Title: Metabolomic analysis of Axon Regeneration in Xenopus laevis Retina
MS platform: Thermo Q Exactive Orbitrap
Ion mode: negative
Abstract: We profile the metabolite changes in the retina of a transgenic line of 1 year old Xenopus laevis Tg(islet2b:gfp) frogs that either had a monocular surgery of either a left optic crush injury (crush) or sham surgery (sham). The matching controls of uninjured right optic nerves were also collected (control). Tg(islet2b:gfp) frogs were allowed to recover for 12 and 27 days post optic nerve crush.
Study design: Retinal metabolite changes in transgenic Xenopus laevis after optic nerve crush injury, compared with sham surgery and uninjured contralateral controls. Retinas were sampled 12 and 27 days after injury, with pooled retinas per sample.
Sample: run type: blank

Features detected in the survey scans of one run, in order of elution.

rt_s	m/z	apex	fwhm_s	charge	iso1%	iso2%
273	258.8189	5.2e4	36	-	-	-
273	297.9588	4.9e4	61	-	-	-
276	91.0022	5.2e8	25	1	2	-
276	205.8390	8.6e5	15	-	-	-
276	137.0080	5.4e5	10	-	-	-
276	259.8161	4.2e5	28	-	-	-
276	172.0913	1.8e5	36	-	-	-
276	91.8755	6.2e4	38	-	-	-
279	197.8072	1.9e7	26	1	2	49
279	195.8102	1.5e7	26	1	2	1
279	160.8410	9.9e6	15	-	-	-
279	162.8381	9.2e6	38	1	3	33
279	208.0640	1.9e6	13	1	10	31
279	201.8014	1.9e6	26	1	3	10
279	207.8362	1.4e6	28	-	-	-
279	190.9277	1.3e6	23	1	3	-
279	257.8190	1.1e6	43	-	-	-
279	255.8219	1.1e6	31	-	-	-
279	193.8148	9.2e5	18	-	-	-
279	158.8457	5.7e5	41	-	-	-
279	82.9528	4.8e5	15	-	-	-
279	91.0139	3.0e5	23	-	-	-
279	166.8322	2.9e5	63	-	-	-
279	146.9375	2.6e5	61	-	-	-
279	179.9019	1.3e5	61	-	-	-
279	90.9859	1.2e5	53	-	-	-
279	180.8988	1.1e5	31	-	-	-
279	203.8438	7.8e4	41	-	-	-
279	96.9589	7.6e4	59	-	-	-
279	91.0892	6.7e4	46	-	-	-
279	90.9153	6.6e4	56	-	-	-
279	256.8218	6.6e4	46	-	-	-
279	163.8460	6.5e4	30	-	-	-
279	253.8266	6.3e4	66	-	-	-
279	90.5187	5.6e4	56	-	-	-
279	171.8701	5.3e4	18	-	-	-
279	181.8990	5.3e4	30	-	-	-
279	293.1758	4.9e4	84	-	-	-
281	209.8332	4.2e5	23	-	-	-
281	90.9907	3.9e5	20	-	-	-
281	197.8023	1.0e5	15	-	-	-
281	215.8680	8.6e4	28	-	-	-
281	161.8489	8.3e4	20	-	-	-
281	172.0923	8.1e4	15	-	-	-
281	218.8166	7.8e4	23	-	-	-
281	265.8509	6.5e4	23	-	-	-
281	220.8138	6.3e4	35	-	-	-
281	211.8302	6.2e4	10	-	-	-
281	231.9313	5.7e4	66	-	-	-
281	250.1115	5.5e4	30	-	-	-
281	898.3358	4.8e4	25	-	-	-
284	80.9735	3.3e6	13	-	-	-
284	82.9706	1.4e6	15	-	-	-
284	91.0260	5.3e5	13	-	-	-
284	91.0117	4.6e5	15	-	-	-
284	137.0080	4.5e5	8	-	-	-
284	138.9198	5.8e4	25	-	-	-
284	162.8415	5.6e4	10	-	-	-
286	439.6842	1.6e5	20	-	-	-
286	91.0182	1.4e5	10	-	-	-
286	90.9869	1.4e5	23	-	-	-
286	413.6499	7.9e4	15	-	-	-
286	437.6871	7.6e4	18	-	-	-
286	469.7123	7.4e4	25	-	-	-
286	411.6527	6.2e4	20	-	-	-
286	164.9264	6.0e4	25	-	-	-
286	879.1723	5.8e4	26	-	-	-
286	467.7150	5.6e4	20	-	-	-
289	162.8382	7.5e6	37	-	-	-
289	132.8667	7.2e6	26	-	-	-
289	92.0057	6.9e6	10	-	-	-
289	208.0642	1.7e6	15	-	-	-
289	441.6812	1.7e5	28	-	-	-
289	443.6781	9.9e4	18	-	-	-
289	197.8023	9.8e4	23	-	-	-
289	91.0524	5.0e4	15	-	-	-
289	195.8148	4.7e4	35	-	-	-
291	92.0057	4.9e6	20	-	-	-
294	160.8412	7.7e6	37	-	-	-
294	134.8644	5.1e6	18	-	-	-
294	221.8521	3.8e5	13	-	-	-
294	219.8549	3.7e5	25	-	-	-
294	138.8592	2.1e5	13	-	-	-
294	197.8124	1.2e5	45	-	-	-
294	223.8491	1.0e5	20	-	-	-
294	179.8411	8.0e4	25	-	-	-
294	177.8440	7.9e4	25	-	-	-
299	90.9791	1.7e5	18	-	-	-
301	91.0023	1.0e8	10	-	-	-
311	132.8666	3.5e6	7	-	-	-
311	196.8108	1.6e5	17	-	-	-
314	158.8459	3.7e5	21	-	-	-
316	132.8668	4.1e6	24	-	-	-
316	134.8640	3.1e6	16	-	-	-
316	218.0930	1.0e6	12	1	11	-
316	219.8549	4.6e5	10	-	-	-
316	158.8457	4.5e5	19	-	-	-
316	221.8519	4.3e5	10	-	-	-
316	82.9528	2.7e5	12	-	-	-
316	223.8490	1.6e5	10	-	-	-
316	102.9556	1.0e5	14	-	-	-
316	195.8056	5.9e4	16	-	-	-
321	286.0808	2.8e5	26	-	-	-
323	91.0023	2.2e7	8	-	-	-
323	158.9776	1.5e5	20	-	-	-
327	112.9844	1.2e6	16	-	-	-
327	162.9814	8.7e4	22	-	-	-
331	160.8412	3.9e6	8	-	-	-
331	102.9556	9.1e4	21	-	-	-
333	91.0023	1.0e7	11	1	0	-
333	134.8642	5.7e6	25	-	-	-
333	132.8667	5.3e6	13	-	-	-
333	164.8352	1.7e6	9	-	-	-
333	155.8731	1.1e6	9	-	-	-
333	173.0904	5.7e5	21	-	-	-
333	123.9009	5.5e5	9	-	-	-
333	221.8000	2.3e5	11	-	-	-
333	138.8590	2.3e5	23	-	-	-
333	105.0181	1.6e5	22	-	-	-
333	82.9528	1.4e5	15	-	-	-
333	187.8603	1.2e5	9	-	-	-
333	189.8573	7.4e4	9	-	-	-
337	190.9277	8.1e4	14	-	-	-
339	91.0023	6.4e6	10	-	-	-
339	136.8617	1.0e6	16	-	-	-
339	178.8796	6.5e4	13	1	5	75
343	132.8666	4.1e6	8	-	-	-
343	172.0871	3.6e6	10	-	-	-
343	112.9843	1.7e6	18	-	-	-
343	155.8731	1.4e6	10	1	1	67
343	123.9009	5.2e5	12	1	1	43
343	223.7979	2.3e5	10	-	-	-
343	221.8000	2.0e5	10	-	-	-
343	159.8684	1.9e5	12	-	-	-
343	180.9722	1.8e5	12	1	3	1
343	178.8796	1.2e5	27	1	3	41
343	225.7953	1.1e5	10	-	-	-
343	82.9528	1.1e5	14	-	-	-
343	127.8962	7.4e4	20	-	-	-
343	248.9602	6.0e4	10	1	4	-
343	146.9073	5.4e4	23	-	-	-
343	170.9433	5.2e4	10	-	-	-
343	135.9698	4.7e4	6	-	-	-
345	136.8616	1.5e6	8	-	-	-
345	134.8655	6.7e4	6	-	-	-
349	80.9735	1.5e5	17	-	-	-
351	91.0023	2.8e6	14	-	-	-
351	132.8666	2.2e6	14	-	-	-
351	155.8731	6.8e5	11	-	-	-
357	82.9528	1.2e5	8	-	-	-
363	134.8641	2.0e6	10	-	-	-
365	157.8710	2.4e5	14	-	-	-
366	155.8731	8.0e5	17	-	-	-
370	134.8641	2.7e6	14	-	-	-
372	132.8666	2.4e6	15	-	-	-
372	112.9843	5.4e5	13	-	-	-
372	221.8000	1.4e5	13	-	-	-
372	160.8410	1.2e5	17	-	-	-
372	162.8381	1.0e5	21	-	-	-
376	136.8619	3.0e5	16	-	-	-
378	157.8712	1.4e5	14	-	-	-
391	91.0023	4.1e5	13	-	-	-
395	91.0023	1.9e5	8	-	-	-
396	112.9843	2.4e5	22	-	-	-
396	134.8642	2.4e5	19	-	-	-
396	160.8410	1.1e5	13	-	-	-
398	162.8381	1.1e5	8	-	-	-
406	180.9722	5.1e4	8	1	3	-
417	91.0023	2.1e5	9	-	-	-
418	162.8380	7.1e4	11	1	4	-
420	160.8413	5.8e4	6	-	-	-
421	91.0023	1.9e5	5	1	7	3
423	112.9843	1.8e5	13	-	-	-
423	160.8410	9.5e4	13	-	-	-
423	80.9735	5.2e4	5	-	-	-
429	91.0023	2.5e5	8	-	-	-
437	112.9843	1.6e5	8	-	-	-
442	112.9843	1.5e5	14	-	-	-
448	160.8410	1.0e5	17	1	3	-
470	162.8381	9.0e4	13	-	-	-
471	91.0023	3.2e5	6	1	2	-
474	160.8410	2.2e5	9	1	2	47
474	112.9843	1.8e5	16	-	-	-
474	132.8667	7.1e4	9	-	-	-
474	164.8351	6.5e4	6	1	2	9
482	160.8410	1.5e5	9	1	3	-
508	91.0023	2.5e5	6	1	0	-
508	160.8410	2.1e5	6	1	3	24
508	164.8351	6.5e4	6	1	2	11
508	132.8667	6.1e4	6	-	-	-
513	91.0023	3.5e5	9	1	0	1
513	112.9843	1.7e5	13	1	2	-
518	91.0023	6.7e4	5	-	-	-
530	91.0023	1.3e5	8	-	-	-
530	162.8380	1.0e5	9	-	-	-
537	160.8410	1.7e5	13	1	3	-
537	164.8351	5.2e4	13	1	2	10
560	160.8411	1.3e5	6	-	-	-
560	112.9844	1.3e5	11	-	-	-
566	160.8411	1.3e5	6	1	3	95
575	162.8381	1.2e5	9	-	-	-
579	91.0023	3.7e5	6	1	3	1
579	112.9844	9.9e4	11	1	3	-
580	160.8410	1.2e5	9	-	-	-
615	160.8411	5.2e4	11	-	-	-
619	112.9843	8.9e4	16	1	3	-
624	91.0023	9.1e4	8	-	-	-
635	160.8410	4.7e4	5	-	-	-
636	132.8667	5.2e4	26	-	-	-
638	112.9843	1.0e5	9	1	2	1
647	105.0180	7.8e4	6	-	-	-
647	160.8411	6.1e4	11	-	-	-
647	162.8381	5.4e4	6	-	-	-
658	91.0023	9.3e4	6	-	-	-
675	132.8667	9.1e4	8	-	-	-
676	162.8381	1.4e5	9	-	-	-
678	160.8411	1.4e5	8	-	-	-
678	112.9844	9.9e4	20	-	-	-
678	134.8639	5.7e4	14	-	-	-
684	105.0181	9.1e4	9	1	3	-
689	162.8381	1.7e5	11	1	3	32
690	105.0181	5.0e4	5	-	-	-
692	134.8643	4.8e4	25	-	-	-
697	162.8380	1.0e5	11	-	-	-
700	160.8411	2.2e5	6	-	-	-
700	105.0181	7.5e4	6	-	-	-
708	160.8411	1.7e5	5	1	8	2
708	105.0180	5.9e4	8	-	-	-
709	82.9528	8.6e4	11	-	-	-
711	160.8411	3.7e5	7	-	-	-
711	162.8381	3.7e5	9	-	-	-
711	164.8352	1.1e5	11	-	-	-
711	134.8637	7.4e4	17	-	-	-
717	162.8381	2.2e5	6	-	-	-
717	105.0181	9.2e4	6	-	-	-
724	160.8411	2.7e5	9	-	-	-
725	162.8381	2.6e5	6	1	2	32
725	82.9528	2.1e5	5	-	-	-
725	112.9844	2.0e5	24	-	-	-
725	105.0181	1.4e5	5	1	4	-
725	132.8667	1.3e5	9	-	-	-
725	80.9735	7.9e4	5	-	-	-
725	84.9498	7.0e4	6	-	-	-
727	160.8413	2.5e5	6	-	-	-
727	134.8638	8.8e4	33	-	-	-
730	91.0023	2.1e5	6	-	-	-
733	91.0024	4.2e5	11	-	-	-
733	82.9528	1.0e5	8	-	-	-
738	91.0023	3.2e5	14	-	-	-
739	91.0023	1.1e5	6	-	-	-
742	172.0871	2.8e5	19	1	10	-
742	162.8381	2.7e5	9	-	-	-
742	112.9843	1.8e5	11	-	-	-
742	82.9528	1.2e5	13	-	-	-
742	164.8352	8.9e4	11	-	-	-
742	134.8641	8.0e4	21	-	-	-
742	256.0493	6.3e4	18	1	10	32
749	91.0023	5.9e5	8	-	-	-
752	91.0023	2.6e5	5	1	6	2
752	134.8638	8.3e4	8	-	-	-
754	91.0023	5.9e5	10	1	3	1
754	112.9843	2.1e5	5	1	2	-
754	132.8667	1.5e5	16	-	-	-
758	82.9528	9.3e4	14	-	-	-
762	132.8667	6.9e4	5	-	-	-
766	162.8381	4.4e5	13	-	-	-
775	132.8667	1.8e5	21	-	-	-
775	134.8641	9.4e4	13	-	-	-
776	187.8602	5.0e4	16	-	-	-
776	136.8619	4.8e4	9	-	-	-
778	91.0023	4.1e5	5	-	-	-
778	160.8411	2.7e5	5	-	-	-
779	82.9528	9.2e4	5	-	-	-
779	105.0180	8.8e4	5	-	-	-
783	195.8101	3.0e5	21	1	3	-
783	134.8646	7.3e4	12	-	-	-
783	208.0641	6.3e4	34	1	11	31
783	136.8617	5.3e4	7	-	-	-
783	155.8731	4.9e4	12	-	-	-
784	91.0023	7.7e5	12	-	-	-
784	164.8351	2.0e5	18	1	2	-
784	134.8638	1.3e5	12	-	-	-
784	105.0180	9.6e4	6	-	-	-
786	160.8410	6.7e5	7	1	3	1
786	112.9843	2.2e5	13	-	-	-
786	127.0001	4.9e4	8	1	2	-
789	80.9735	4.8e4	15	-	-	-
799	197.8072	6.0e5	6	-	-	-
799	162.8381	4.7e5	6	1	3	33
799	199.8043	2.8e5	6	1	2	-
799	172.0871	2.3e5	6	1	11	-
799	132.8667	1.7e5	6	-	-	-
799	105.0180	1.1e5	5	-	-	-
799	82.9528	1.0e5	6	-	-	-
799	134.8639	1.0e5	5	-	-	-
799	80.9735	5.9e4	6	-	-	-
799	256.0493	4.7e4	6	1	10	32
810	160.8411	3.8e5	6	-	-	-
810	162.8381	3.7e5	6	1	3	34
810	134.8638	9.6e4	6	-	-	-
811	160.8413	2.0e5	5	-	-	-
811	105.0181	7.3e4	5	-	-	-
811	82.9528	7.1e4	6	-	-	-
816	112.9843	2.4e5	13	-	-	-
816	82.9528	9.9e4	8	-	-	-
816	80.9735	8.0e4	5	-	-	-
820	91.0023	9.5e5	13	1	2	1
825	160.8411	3.1e5	7	-	-	-
825	162.8381	3.0e5	13	-	-	-
825	134.8640	7.4e4	21	-	-	-
825	134.8647	6.3e4	21	-	-	-
828	112.9843	2.1e5	6	-	-	-
831	91.0023	7.1e5	6	-	-	-
837	197.8072	8.8e5	31	1	2	-
837	132.8667	1.9e5	12	-	-	-
837	134.8638	1.1e5	8	-	-	-
837	134.8644	6.4e4	15	-	-	-
837	205.8390	5.4e4	12	-	-	-
837	207.8361	5.2e4	12	1	2	31
837	155.8731	4.9e4	18	-	-	-
838	160.8411	4.0e5	8	-	-	-
838	164.8352	1.2e5	11	-	-	-
838	80.9735	8.2e4	17	1	2	-
845	162.8381	1.5e5	14	-	-	-
845	164.8352	4.7e4	7	-	-	-
853	82.9528	9.8e4	12	-	-	-
853	80.9735	9.4e4	17	-	-	-
859	82.9528	8.5e4	9	-	-	-
862	91.0023	7.3e5	21	-	-	-
863	91.0023	1.8e5	9	-	-	-
865	112.9844	2.5e5	9	-	-	-
874	195.8102	1.8e6	13	-	-	-
874	132.8667	2.4e5	8	-	-	-
874	160.8410	1.9e5	8	-	-	-
874	162.8381	1.8e5	8	-	-	-
874	134.8638	1.5e5	6	-	-	-
874	82.9528	1.2e5	14	-	-	-
874	257.8190	1.0e5	8	-	-	-
874	255.8219	1.0e5	8	-	-	-
874	155.8731	9.8e4	8	-	-	-
874	219.8548	6.8e4	8	-	-	-
874	221.8519	6.6e4	8	-	-	-
874	205.8391	6.4e4	8	-	-	-
874	136.8620	6.3e4	8	-	-	-
874	207.8361	6.2e4	8	-	-	-
874	164.8352	5.8e4	6	-	-	-
874	439.6840	5.8e4	8	-	-	-
874	441.6811	5.7e4	8	1	3	64
874	198.8077	5.0e4	13	1	11	-
874	123.9009	4.8e4	8	-	-	-
876	112.9843	6.1e5	13	-	-	-
876	134.8642	9.1e4	11	-	-	-
880	150.8885	4.9e4	20	-	-	-
881	134.8638	6.6e4	5	-	-	-
881	155.8731	5.6e4	5	-	-	-
887	91.0023	3.1e5	7	-	-	-
892	112.9843	7.9e5	14	-	-	-
892	134.8935	2.4e5	8	-	-	-
896	91.0023	9.8e5	10	-	-	-
